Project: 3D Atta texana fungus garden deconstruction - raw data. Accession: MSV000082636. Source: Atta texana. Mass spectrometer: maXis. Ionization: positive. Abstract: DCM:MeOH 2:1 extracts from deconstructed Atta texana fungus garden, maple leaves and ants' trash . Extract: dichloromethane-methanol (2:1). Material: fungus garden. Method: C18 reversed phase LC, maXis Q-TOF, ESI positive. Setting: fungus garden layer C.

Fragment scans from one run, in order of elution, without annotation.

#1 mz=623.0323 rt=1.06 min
* 287.9475 4
* 289.9440 5
* 290.9280 4
* 291.9402 5
* 331.9541 10
* 351.9616 9
* 393.9691 18
* 413.9799 13
* 415.9731 13
* 455.9885 19
* 457.9843 6
* 475.9928 20
* 477.9896 38
* 478.9879 5
* 540.0063 100
* 541.0074 9
* 558.0169 33
* 623.0306 89

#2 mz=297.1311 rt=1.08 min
* 109.0645 3
* 120.0800 4
* 124.0799 4
* 135.0809 2
* 136.0784 3
* 140.0317 3
* 145.0962 3
* 175.0745 2
* 202.1206 3
* 223.0590 2
* 237.1500 3
* 242.1215 3
* 246.0544 2
* 253.1042 3
* 279.1239 6
* 280.1263 3
* 295.1245 3
* 297.1311 100

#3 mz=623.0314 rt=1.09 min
* 269.9363 5
* 289.9438 5
* 290.9290 5
* 291.9387 5
* 331.9537 12
* 351.9605 9
* 393.9706 21
* 413.9753 16
* 415.9732 16
* 455.9879 19
* 457.9849 8
* 475.9935 24
* 477.9909 42
* 478.9856 5
* 540.0065 100
* 541.0072 14
* 558.0177 30
* 623.0322 95

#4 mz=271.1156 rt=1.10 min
* 99.0429 27
* 109.1033 23
* 111.0802 39
* 127.0381 23
* 135.0801 44
* 137.0608 50
* 139.0745 27
* 147.1114 28
* 153.0907 24
* 157.1069 23
* 191.0694 40
* 191.1081 27
* 193.0839 53
* 207.1020 23
* 209.0810 33
* 235.0985 53
* 269.1408 27
* 271.1156 100

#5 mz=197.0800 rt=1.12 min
* 109.0652 5
* 109.1007 4
* 118.0666 9
* 119.0702 4
* 120.0791 22
* 121.0825 6
* 126.0901 5
* 133.1019 5
* 134.0952 100
* 135.0979 4
* 136.0768 5
* 137.1002 5
* 150.0896 5
* 154.0870 4

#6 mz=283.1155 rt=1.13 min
* 100.0795 26
* 107.0880 42
* 121.0649 39
* 135.0837 49
* 137.0947 22
* 149.0584 28
* 149.0953 46
* 151.0746 27
* 175.0745 39
* 189.0917 45
* 190.1226 23
* 191.1039 26
* 194.1115 24
* 218.1193 34
* 221.1131 38
* 237.0490 27
* 281.0890 27
* 283.1137 100

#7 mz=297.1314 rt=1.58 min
* 107.0843 13
* 125.0612 10
* 131.0859 14
* 136.0751 12
* 145.1041 23
* 149.0604 12
* 150.0769 10
* 177.0880 15
* 181.0925 10
* 187.0763 9
* 191.1165 10
* 200.0163 10
* 263.1259 16
* 265.0670 10
* 278.1718 9
* 279.1185 21
* 295.1219 23
* 297.1317 100

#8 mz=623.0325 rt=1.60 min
* 289.9430 9
* 291.9391 5
* 329.9604 4
* 331.9525 12
* 351.9592 10
* 353.9569 6
* 393.9698 24
* 413.9757 18
* 415.9728 14
* 455.9858 21
* 457.9819 6
* 475.9944 26
* 477.9893 40
* 478.9875 5
* 540.0059 100
* 541.0107 13
* 558.0159 32
* 623.0315 87

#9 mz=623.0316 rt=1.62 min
* 289.9439 8
* 291.9394 6
* 329.9584 5
* 331.9549 12
* 351.9609 8
* 353.9560 5
* 373.9617 5
* 393.9703 23
* 413.9770 13
* 415.9726 14
* 455.9874 19
* 457.9822 7
* 475.9944 21
* 477.9907 36
* 540.0066 100
* 541.0080 12
* 558.0176 32
* 623.0314 83

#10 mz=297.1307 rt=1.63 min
* 95.0882 14
* 99.0429 10
* 136.0763 12
* 145.1031 14
* 147.0837 16
* 167.0640 15
* 173.0970 10
* 175.0771 11
* 175.1102 10
* 177.0908 13
* 180.1094 10
* 191.1121 10
* 215.1100 11
* 234.1111 14
* 251.1233 11
* 260.1668 16
* 295.1123 35
* 297.1333 100

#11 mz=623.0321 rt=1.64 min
* 287.9477 5
* 289.9415 7
* 290.9261 5
* 291.9381 5
* 331.9521 12
* 351.9592 7
* 353.9549 7
* 393.9701 23
* 413.9745 17
* 415.9736 15
* 455.9857 20
* 457.9823 6
* 475.9938 22
* 477.9892 40
* 540.0052 100
* 541.0073 14
* 558.0158 36
* 623.0318 89

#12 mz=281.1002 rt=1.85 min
* 105.0710 44
* 117.0695 35
* 143.0859 50
* 146.1025 44
* 156.0519 37
* 161.0978 45
* 173.0976 49
* 203.0752 37
* 204.0735 47
* 206.1188 38
* 207.1063 37
* 209.1171 46
* 215.0576 44
* 219.0996 46
* 229.1271 68
* 231.0565 44
* 237.1102 57
* 281.1039 100

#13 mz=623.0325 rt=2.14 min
* 269.9370 5
* 287.9487 5
* 289.9442 6
* 331.9540 10
* 351.9626 8
* 353.9567 5
* 393.9707 21
* 413.9768 13
* 415.9738 14
* 455.9883 20
* 457.9886 7
* 475.9957 21
* 477.9907 43
* 478.9874 5
* 540.0070 100
* 541.0090 11
* 558.0178 35
* 623.0341 85

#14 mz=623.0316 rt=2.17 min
* 289.9453 7
* 291.9402 5
* 331.9548 11
* 333.9484 5
* 351.9617 10
* 353.9562 5
* 393.9698 22
* 413.9760 17
* 415.9728 11
* 455.9868 19
* 457.9841 5
* 475.9928 21
* 477.9887 40
* 478.9905 5
* 540.0066 100
* 541.0086 11
* 558.0173 32
* 623.0322 89

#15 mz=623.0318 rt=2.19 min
* 269.9374 5
* 287.9470 5
* 289.9427 6
* 291.9389 5
* 329.9553 5
* 331.9541 11
* 351.9612 9
* 393.9716 23
* 413.9768 16
* 415.9735 15
* 455.9870 22
* 457.9833 7
* 475.9940 26
* 477.9896 41
* 540.0065 100
* 541.0106 13
* 558.0184 30
* 623.0323 88

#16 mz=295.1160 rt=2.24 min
* 131.0850 18
* 133.1006 24
* 139.0774 21
* 141.0924 20
* 152.0696 18
* 175.1105 22
* 181.0514 18
* 190.0852 23
* 190.1187 21
* 195.1046 19
* 223.0904 22
* 233.1367 19
* 258.1829 29
* 260.1296 24
* 276.1551 21
* 279.1185 50
* 293.1025 32
* 295.1148 100

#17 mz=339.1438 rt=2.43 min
* 146.0584 17
* 148.0699 17
* 158.0603 22
* 163.0733 20
* 169.0910 18
* 179.0683 21
* 203.1414 16
* 215.1418 18
* 219.0825 16
* 223.0940 18
* 231.0990 17
* 249.1122 18
* 276.1254 17
* 320.1531 16
* 320.1879 28
* 321.1251 16
* 337.1255 46
* 339.1425 100

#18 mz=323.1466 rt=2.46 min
* 120.0816 14
* 123.0821 26
* 139.0789 13
* 144.0793 12
* 149.0993 15
* 161.0590 13
* 175.1086 15
* 187.1080 12
* 190.1218 14
* 201.1254 13
* 243.0980 12
* 247.1218 12
* 279.1170 12
* 288.1553 16
* 288.1967 15
* 307.1670 13
* 321.1331 16
* 323.1478 100

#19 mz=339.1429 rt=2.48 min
* 107.0874 29
* 109.0625 24
* 135.0804 19
* 145.1030 20
* 147.0792 27
* 159.0797 29
* 165.0933 21
* 185.0992 24
* 202.0487 20
* 203.1440 23
* 205.1219 19
* 277.1465 21
* 281.1003 23
* 320.2136 27
* 321.1252 22
* 337.1295 27
* 337.1760 23
* 339.1419 100

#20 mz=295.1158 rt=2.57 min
* 105.0694 11
* 111.0795 10
* 135.0442 12
* 135.0786 12
* 147.0809 18
* 148.0743 9
* 175.0780 12
* 178.0874 9
* 179.1074 9
* 188.0687 10
* 235.1309 9
* 248.1671 13
* 249.1114 9
* 276.1616 19
* 276.2023 10
* 278.1411 9
* 279.1211 16
* 295.1160 100

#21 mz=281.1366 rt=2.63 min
* 107.0861 17
* 120.0823 23
* 121.0674 10
* 131.0841 20
* 145.1007 9
* 147.0827 13
* 161.0971 14
* 167.1091 12
* 175.0784 9
* 177.0894 9
* 179.1044 9
* 189.0907 10
* 193.0805 9
* 213.0630 8
* 244.1678 13
* 262.1775 22
* 265.1429 16
* 281.1355 100

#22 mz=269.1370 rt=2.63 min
* 99.0460 38
* 105.0704 26
* 109.1012 26
* 119.0849 36
* 123.0802 34
* 135.0786 25
* 137.0612 44
* 137.0948 32
* 149.0944 31
* 161.0950 44
* 163.0748 25
* 173.0976 30
* 175.0758 42
* 175.1091 29
* 183.1031 26
* 189.1283 25
* 193.0843 62
* 269.1345 100

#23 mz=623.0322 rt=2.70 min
* 289.9428 8
* 290.9261 5
* 323.1439 7
* 331.9524 11
* 351.9595 9
* 367.1719 7
* 393.9720 18
* 413.9781 14
* 415.9710 17
* 455.9860 20
* 457.9796 7
* 475.9922 23
* 477.9887 42
* 478.9857 5
* 540.0035 94
* 541.0068 13
* 558.0153 34
* 623.0308 100

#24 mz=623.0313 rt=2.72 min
* 289.9420 8
* 331.9527 14
* 351.9577 9
* 353.9556 6
* 367.1736 6
* 373.9652 6
* 393.9706 25
* 395.9643 7
* 413.9783 16
* 415.9700 15
* 455.9868 21
* 457.9812 6
* 475.9933 23
* 477.9877 45
* 540.0040 100
* 541.0079 12
* 558.0137 37
* 623.0294 92

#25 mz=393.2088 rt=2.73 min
* 97.0663 10
* 99.0438 10
* 111.0783 8
* 125.0582 9
* 136.0771 8
* 145.0989 8
* 147.1138 7
* 151.0375 8
* 173.0990 10
* 177.0939 9
* 179.1084 7
* 183.1065 8
* 205.1228 8
* 231.1339 8
* 303.1631 7
* 374.1922 11
* 376.2104 9
* 393.2105 100

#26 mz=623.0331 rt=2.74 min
* 281.1358 6
* 287.9455 6
* 289.9412 8
* 325.1630 5
* 331.9521 13
* 351.9572 14
* 367.1721 8
* 393.9682 30
* 413.9747 12
* 415.9698 15
* 455.9859 21
* 457.9822 7
* 475.9919 27
* 477.9873 43
* 540.0048 100
* 541.0082 12
* 558.0145 36
* 623.0311 89

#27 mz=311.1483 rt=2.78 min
* 107.0867 33
* 131.0881 36
* 135.0789 34
* 145.0997 44
* 147.0819 36
* 159.1170 29
* 161.0984 23
* 173.0972 28
* 181.0833 36
* 185.0962 26
* 191.1039 38
* 203.1054 34
* 203.1464 27
* 205.1184 28
* 221.1169 24
* 309.1342 29
* 309.1732 32
* 311.1465 100

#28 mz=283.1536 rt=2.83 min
* 105.0694 40
* 109.0644 44
* 119.0872 68
* 135.0802 79
* 145.1022 70
* 147.1145 49
* 149.0973 74
* 157.1013 47
* 159.1172 71
* 161.0951 61
* 175.1115 46
* 187.1120 80
* 189.0897 53
* 205.1221 77
* 207.1005 56
* 263.0192 70
* 281.0275 54
* 283.1511 100

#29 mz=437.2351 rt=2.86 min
* 95.0846 3
* 133.0998 4
* 139.0768 4
* 149.0586 5
* 161.0575 4
* 163.1091 4
* 183.1026 5
* 209.1181 4
* 211.0957 8
* 213.1226 6
* 219.1066 3
* 223.0937 3
* 241.0813 3
* 251.0890 22
* 418.1798 3
* 419.2134 3
* 420.2442 4
* 437.2360 100

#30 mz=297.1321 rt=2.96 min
* 107.0843 33
* 109.0639 25
* 123.0820 28
* 133.0987 27
* 135.0792 35
* 145.1011 30
* 147.0777 26
* 153.0909 23
* 171.1159 23
* 175.1125 27
* 177.0920 35
* 181.0891 23
* 187.1104 23
* 221.1185 24
* 251.1298 24
* 279.1194 32
* 295.1465 25
* 297.1301 100

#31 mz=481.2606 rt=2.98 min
* 97.0653 6
* 107.0848 5
* 133.1008 5
* 135.0798 6
* 149.0604 6
* 157.1003 5
* 163.1092 6
* 165.0913 8
* 175.0821 4
* 177.0920 5
* 203.1027 6
* 207.1393 4
* 208.0993 6
* 239.0877 5
* 260.0898 4
* 265.1032 8
* 479.2250 5
* 481.2608 100

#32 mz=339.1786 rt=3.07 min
* 109.0651 12
* 133.0996 17
* 135.0800 11
* 147.0776 21
* 149.0954 10
* 151.0758 15
* 165.0917 13
* 173.0973 11
* 183.1088 13
* 191.1067 16
* 199.1135 11
* 203.1076 9
* 205.1229 10
* 277.1490 9
* 284.2379 10
* 323.1779 15
* 337.1652 26
* 339.1772 100

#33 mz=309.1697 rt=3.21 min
* 107.0842 50
* 119.0859 58
* 121.1000 37
* 133.1012 86
* 134.1036 40
* 145.1015 47
* 147.0812 45
* 147.1160 52
* 149.0958 43
* 157.1030 40
* 159.1163 61
* 161.0939 41
* 161.1313 41
* 187.1118 42
* 189.0922 40
* 249.1541 34
* 307.1496 39
* 309.1674 100

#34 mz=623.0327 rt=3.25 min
* 289.9426 7
* 291.9383 5
* 325.1985 7
* 331.9544 11
* 351.9602 8
* 393.9693 21
* 395.9669 5
* 413.9763 12
* 415.9735 13
* 455.9853 19
* 457.9830 4
* 475.9931 21
* 477.9898 38
* 478.9870 6
* 540.0041 99
* 541.0078 10
* 558.0162 33
* 623.0309 100

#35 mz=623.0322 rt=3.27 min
* 287.9480 5
* 289.9431 7
* 290.9281 5
* 331.9540 10
* 351.9601 7
* 353.9536 4
* 393.9684 21
* 413.9770 12
* 415.9704 14
* 455.9865 19
* 457.9831 5
* 475.9931 22
* 477.9884 34
* 478.9883 5
* 540.0050 93
* 541.0067 11
* 558.0151 32
* 623.0300 100

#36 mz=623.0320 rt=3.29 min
* 125.9908 5
* 289.9419 8
* 331.9525 11
* 351.9605 9
* 353.9547 5
* 393.9698 23
* 395.9649 5
* 413.9761 14
* 415.9731 13
* 455.9865 19
* 457.9789 8
* 475.9932 22
* 477.9883 42
* 540.0050 100
* 541.0080 13
* 558.0142 29
* 559.0201 5
* 623.0308 88

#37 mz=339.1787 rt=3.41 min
* 111.0811 8
* 119.0837 8
* 123.0797 11
* 133.1006 10
* 135.0823 11
* 157.1005 8
* 163.1107 9
* 165.0898 9
* 175.1108 11
* 179.1054 8
* 203.1116 8
* 207.1386 7
* 215.1399 8
* 221.1154 13
* 231.1342 9
* 305.1743 12
* 337.1628 15
* 339.1768 100

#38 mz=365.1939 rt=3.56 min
* 95.0847 7
* 105.0689 8
* 107.0863 10
* 121.1001 11
* 123.0789 9
* 135.1145 9
* 145.1005 10
* 147.0805 8
* 149.0943 11
* 159.0792 8
* 159.1173 7
* 161.0970 13
* 175.1103 13
* 205.1194 8
* 321.1664 14
* 363.1415 8
* 363.1730 13
* 365.1918 100

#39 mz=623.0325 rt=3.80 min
* 289.9420 8
* 309.2019 4
* 331.9554 11
* 335.1445 6
* 351.9610 5
* 393.9702 21
* 411.9808 5
* 413.9754 14
* 415.9725 14
* 455.9872 18
* 457.9820 5
* 475.9932 19
* 477.9874 38
* 540.0054 94
* 541.0110 13
* 558.0140 30
* 559.0186 4
* 623.0317 100

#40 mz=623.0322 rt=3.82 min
* 287.9459 5
* 289.9428 8
* 290.9266 5
* 329.9595 6
* 331.9532 10
* 351.9598 9
* 393.9702 21
* 413.9749 12
* 415.9721 14
* 455.9875 21
* 457.9812 7
* 475.9923 20
* 477.9894 38
* 478.9853 5
* 540.0056 100
* 541.0076 14
* 558.0140 33
* 623.0319 94

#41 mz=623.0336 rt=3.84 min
* 269.9355 5
* 289.9417 6
* 331.9531 11
* 351.9590 10
* 393.9704 24
* 413.9772 13
* 415.9719 12
* 455.9872 21
* 457.9813 6
* 475.9930 22
* 477.9886 38
* 478.9884 6
* 540.0058 100
* 541.0084 12
* 558.0156 35
* 559.0182 5
* 621.2968 5
* 623.0319 98

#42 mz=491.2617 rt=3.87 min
* 107.0853 21
* 119.0861 26
* 133.1024 20
* 135.0808 21
* 135.1161 21
* 145.1012 20
* 159.1163 21
* 161.1328 17
* 171.1186 17
* 175.1501 22
* 185.1332 20
* 203.1430 18
* 215.1064 18
* 229.1220 21
* 431.2391 18
* 475.2379 18
* 489.2527 23
* 491.2575 100

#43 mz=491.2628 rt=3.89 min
* 107.0865 17
* 121.1008 17
* 133.0992 15
* 145.1015 16
* 147.1133 19
* 159.1162 17
* 161.1309 15
* 173.1330 22
* 177.0916 16
* 183.1134 17
* 187.1103 19
* 187.1481 23
* 205.1595 16
* 219.1351 16
* 227.1416 23
* 489.2453 33
* 489.3533 15
* 491.2587 100

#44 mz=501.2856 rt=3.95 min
* 107.0862 41
* 121.1015 59
* 133.1024 47
* 137.0958 43
* 145.1003 42
* 149.0954 54
* 153.0924 66
* 161.0954 45
* 163.1113 44
* 173.0931 49
* 173.1326 46
* 185.1340 49
* 187.1122 50
* 213.1277 43
* 215.1432 45
* 231.1381 42
* 483.2718 85
* 501.2879 100

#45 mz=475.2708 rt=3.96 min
* 107.0860 47
* 109.1015 60
* 121.1001 47
* 131.0854 61
* 133.1003 78
* 145.1017 93
* 147.1158 46
* 157.1003 55
* 159.1160 66
* 171.1174 45
* 173.1314 62
* 187.1094 66
* 189.1270 68
* 251.1369 48
* 396.2905 100
* 440.3178 82
* 458.3297 48
* 473.3210 52

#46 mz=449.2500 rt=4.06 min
* 107.0838 12
* 109.0662 12
* 121.1005 20
* 133.0998 12
* 145.1009 11
* 153.0892 18
* 159.1155 23
* 165.0913 13
* 171.1146 13
* 173.0964 14
* 173.1317 15
* 175.1100 16
* 185.1288 11
* 213.1282 14
* 405.2259 12
* 447.2000 22
* 447.2333 18
* 449.2458 100

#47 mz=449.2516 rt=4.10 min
* 107.0858 19
* 123.0807 18
* 133.1007 31
* 145.1003 25
* 147.1160 25
* 149.0969 22
* 165.0916 24
* 179.1065 25
* 185.1328 31
* 187.1479 25
* 191.1041 18
* 197.1296 19
* 213.1264 29
* 227.1408 20
* 405.2238 19
* 447.2007 38
* 447.2312 37
* 449.2476 100

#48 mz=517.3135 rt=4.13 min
* 107.0862 42
* 109.1027 33
* 121.0998 37
* 133.1002 39
* 135.1155 36
* 157.1004 34
* 159.1179 36
* 161.0947 39
* 173.1326 43
* 175.1134 34
* 187.1461 34
* 201.1262 37
* 205.1230 33
* 217.1201 32
* 481.2939 36
* 499.3011 38
* 515.2993 34
* 517.3098 100

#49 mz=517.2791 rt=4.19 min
* 107.0881 46
* 121.1013 61
* 123.0790 35
* 133.1019 42
* 145.1020 59
* 147.1171 37
* 149.1348 35
* 161.0968 41
* 173.1315 45
* 175.1115 38
* 187.1115 35
* 187.1494 66
* 189.1266 42
* 203.1429 54
* 209.1212 48
* 217.1212 38
* 515.2985 42
* 517.2728 100

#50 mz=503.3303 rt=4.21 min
* 109.1019 54
* 119.0861 51
* 121.1005 63
* 133.1005 51
* 135.1177 49
* 145.1014 52
* 147.1159 46
* 159.1169 47
* 171.1168 47
* 173.1311 82
* 175.1118 65
* 187.1104 48
* 189.0931 50
* 203.1423 50
* 217.1583 46
* 483.3097 50
* 501.3230 100
* 503.3305 56

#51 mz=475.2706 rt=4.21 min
* 107.0855 48
* 119.0838 37
* 133.1004 37
* 145.1020 28
* 147.1176 26
* 159.1148 40
* 161.0957 30
* 161.1306 24
* 173.1302 32
* 175.1115 26
* 201.1280 34
* 203.1439 24
* 207.1009 24
* 215.1417 24
* 217.1238 30
* 473.2433 32
* 473.3233 50
* 475.2660 100

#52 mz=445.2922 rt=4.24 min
* 119.0855 85
* 131.0851 65
* 137.0952 72
* 145.0999 63
* 147.1138 58
* 159.0808 63
* 161.1323 63
* 163.1117 59
* 171.1134 71
* 173.0963 63
* 173.1328 74
* 177.0906 73
* 183.1056 57
* 187.1104 60
* 187.1475 100
* 201.1271 67
* 229.1190 78
* 443.2017 58

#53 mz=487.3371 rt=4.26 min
* 109.1004 34
* 121.1021 37
* 133.1010 51
* 135.0798 31
* 135.1150 49
* 145.1017 43
* 147.1155 41
* 157.1003 33
* 159.1152 38
* 161.1321 33
* 173.1311 33
* 175.1108 42
* 185.1314 48
* 187.1476 49
* 193.1187 33
* 225.1281 35
* 469.3290 32
* 487.3425 100

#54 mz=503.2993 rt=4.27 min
* 107.0868 53
* 121.1014 55
* 133.1004 76
* 135.1169 74
* 145.1017 65
* 147.1155 63
* 149.0964 49
* 159.1152 75
* 161.1309 72
* 171.1178 53
* 173.1310 67
* 175.1470 57
* 177.0921 54
* 187.1473 66
* 189.1251 50
* 211.1478 59
* 501.3186 100
* 503.2945 66

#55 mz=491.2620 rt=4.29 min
* 109.1000 15
* 121.1005 16
* 133.1002 16
* 145.1000 15
* 147.1145 14
* 159.1153 18
* 161.0955 12
* 171.1144 12
* 173.1310 17
* 175.1099 12
* 185.1301 13
* 187.1473 12
* 189.1265 12
* 203.1044 12
* 265.1460 12
* 277.1407 12
* 489.2419 30
* 491.2603 100

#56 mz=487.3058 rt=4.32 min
* 107.0864 78
* 109.1022 58
* 121.1010 62
* 133.1016 61
* 135.0801 68
* 137.0961 77
* 145.1004 67
* 147.1170 100
* 157.0983 58
* 159.1156 98
* 171.1138 73
* 173.1321 82
* 175.1479 64
* 187.1469 81
* 201.1269 59
* 203.1443 56
* 211.1110 67
* 487.3018 89

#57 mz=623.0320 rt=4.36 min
* 287.9482 6
* 289.9409 8
* 331.9534 11
* 351.9572 10
* 353.9551 6
* 393.9684 23
* 413.9753 15
* 415.9710 15
* 455.9857 19
* 457.9803 7
* 475.9919 21
* 477.9880 40
* 540.0043 100
* 541.0054 9
* 558.0137 36
* 621.3153 6
* 621.3522 6
* 623.0289 84

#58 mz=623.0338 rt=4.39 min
* 289.9455 8
* 329.9614 6
* 331.9554 16
* 351.9600 10
* 353.9576 6
* 393.9716 29
* 413.9778 18
* 415.9747 16
* 455.9875 23
* 457.9814 7
* 475.9950 25
* 477.9904 42
* 478.9875 5
* 540.0076 100
* 541.0085 14
* 558.0172 37
* 621.3339 6
* 623.0322 94

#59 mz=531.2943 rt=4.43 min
* 109.1019 23
* 123.1177 28
* 135.0789 23
* 135.1158 23
* 145.1002 34
* 161.0949 30
* 175.1097 32
* 175.1481 24
* 185.0944 23
* 193.1234 28
* 199.1100 31
* 201.1247 24
* 203.1057 28
* 205.1207 23
* 485.2834 23
* 513.2836 62
* 529.2754 42
* 531.2902 100

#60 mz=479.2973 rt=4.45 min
* 95.0882 38
* 107.0858 39
* 109.1019 36
* 119.0863 54
* 121.1018 52
* 145.1011 38
* 147.1176 38
* 161.1318 42
* 173.1319 38
* 175.1108 47
* 177.0883 41
* 187.1488 61
* 195.1056 36
* 217.1205 41
* 225.1645 36
* 477.2424 64
* 477.2815 93
* 479.2954 100

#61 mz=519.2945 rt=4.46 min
* 121.1003 19
* 123.0806 15
* 123.1166 15
* 133.0993 17
* 135.1163 14
* 147.1159 17
* 163.1123 14
* 173.1318 23
* 175.1099 20
* 189.1261 15
* 191.1050 14
* 201.1252 15
* 217.1222 15
* 245.1517 14
* 483.2978 16
* 499.3051 16
* 517.2811 38
* 519.2899 100

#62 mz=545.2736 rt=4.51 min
* 121.1017 18
* 123.1147 24
* 127.0729 17
* 135.0801 18
* 139.0748 17
* 149.0977 18
* 153.0917 24
* 163.1133 17
* 165.0903 29
* 175.1107 29
* 187.1109 18
* 189.1239 17
* 191.1048 19
* 217.1205 18
* 249.1077 18
* 527.2559 17
* 543.2834 40
* 545.2701 100

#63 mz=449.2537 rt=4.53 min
* 133.1007 40
* 157.1008 37
* 159.1152 45
* 161.1319 39
* 163.1099 37
* 173.1308 54
* 175.1127 50
* 183.1162 60
* 185.1301 37
* 189.1248 41
* 191.1410 70
* 197.1328 41
* 199.1479 37
* 339.2311 66
* 357.2453 42
* 385.2352 44
* 447.2372 73
* 449.2497 100

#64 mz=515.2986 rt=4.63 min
* 119.0847 38
* 133.1021 37
* 157.1003 40
* 159.1172 34
* 161.1304 35
* 171.1160 45
* 173.1336 57
* 175.1106 41
* 187.1477 37
* 197.1321 40
* 199.1100 40
* 205.1207 38
* 479.2758 36
* 497.2935 35
* 499.3090 38
* 513.2409 35
* 513.2825 36
* 515.2925 100

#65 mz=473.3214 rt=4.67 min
* 107.0846 59
* 121.1003 79
* 133.1008 72
* 135.1159 100
* 145.1011 74
* 147.1155 75
* 149.0968 69
* 159.1171 66
* 173.1310 59
* 175.1102 65
* 185.1318 80
* 187.1103 65
* 189.1261 61
* 189.1634 79
* 201.1265 59
* 215.1424 61
* 411.2871 54
* 473.3281 77

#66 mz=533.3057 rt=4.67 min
* 109.1036 17
* 119.0852 24
* 133.1013 17
* 135.1164 27
* 153.0910 17
* 157.1013 15
* 159.1140 20
* 173.0968 20
* 173.1300 17
* 175.1138 23
* 201.1272 18
* 207.1006 26
* 219.1384 15
* 513.2792 16
* 530.2736 19
* 531.2578 31
* 531.2910 33
* 533.3045 100

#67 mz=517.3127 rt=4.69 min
* 145.0990 49
* 149.0955 43
* 159.1169 57
* 171.1163 61
* 173.0945 44
* 173.1316 50
* 185.0961 40
* 189.1237 60
* 191.1418 49
* 199.1108 50
* 201.1284 54
* 205.1218 43
* 247.1341 42
* 285.1813 46
* 499.3022 80
* 515.2695 72
* 515.2874 73
* 517.3083 100

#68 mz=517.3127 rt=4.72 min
* 121.1020 55
* 133.0993 51
* 145.1003 57
* 149.0950 46
* 151.0757 44
* 159.1174 59
* 161.1301 46
* 163.1134 46
* 173.1322 49
* 187.1106 58
* 189.1302 46
* 201.1266 43
* 203.1080 47
* 231.1368 48
* 481.2951 48
* 499.3055 88
* 515.2583 48
* 517.3052 100

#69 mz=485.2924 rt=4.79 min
* 95.0859 57
* 109.1015 57
* 121.1010 62
* 133.1006 88
* 147.1159 46
* 149.0954 43
* 159.1161 47
* 161.1313 66
* 175.1122 45
* 177.0909 100
* 185.1334 51
* 187.1084 50
* 189.1281 44
* 201.1281 56
* 201.1627 49
* 203.1416 85
* 439.2830 45
* 469.3287 44

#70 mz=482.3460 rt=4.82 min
* 131.0828 51
* 135.0806 52
* 135.1156 60
* 159.1167 49
* 161.1330 61
* 171.1183 48
* 173.1326 55
* 189.1633 100
* 197.1299 51
* 199.1477 50
* 201.1261 57
* 231.1382 55
* 233.1535 64
* 243.1393 48
* 273.2602 63
* 289.2159 48
* 383.2932 65
* 401.3016 62

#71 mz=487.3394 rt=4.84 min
* 107.0856 62
* 109.1012 78
* 119.0845 58
* 121.1009 88
* 133.1004 83
* 147.1162 100
* 149.1315 59
* 159.1172 82
* 161.0959 72
* 161.1327 63
* 173.1326 64
* 175.1474 62
* 187.1476 63
* 189.1621 66
* 201.1273 83
* 469.3291 67
* 485.3210 84
* 487.3330 78

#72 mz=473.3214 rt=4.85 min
* 95.0861 51
* 109.1012 65
* 121.1002 73
* 135.1169 53
* 147.1156 55
* 149.0954 100
* 159.1172 62
* 161.1323 80
* 171.1168 57
* 173.1321 54
* 175.1112 56
* 175.1475 51
* 185.1356 59
* 187.1466 52
* 189.1631 93
* 203.1440 48
* 203.1781 64
* 215.1437 55

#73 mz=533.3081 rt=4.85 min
* 97.0657 20
* 123.0805 23
* 147.1156 21
* 157.1033 23
* 161.1309 27
* 165.0902 24
* 167.1065 22
* 173.1315 26
* 175.1111 22
* 175.1492 30
* 179.1070 22
* 183.1139 24
* 217.1224 24
* 233.1524 22
* 467.2729 22
* 473.2811 21
* 531.2883 50
* 533.3008 100

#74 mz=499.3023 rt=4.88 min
* 135.1173 53
* 149.0959 43
* 159.1156 52
* 171.1167 52
* 175.1485 49
* 177.1273 51
* 187.1113 51
* 189.1249 53
* 189.1613 61
* 201.1235 57
* 203.1065 72
* 203.1434 61
* 213.1650 53
* 215.1096 45
* 233.1507 47
* 483.3119 77
* 497.2877 73
* 499.2998 100
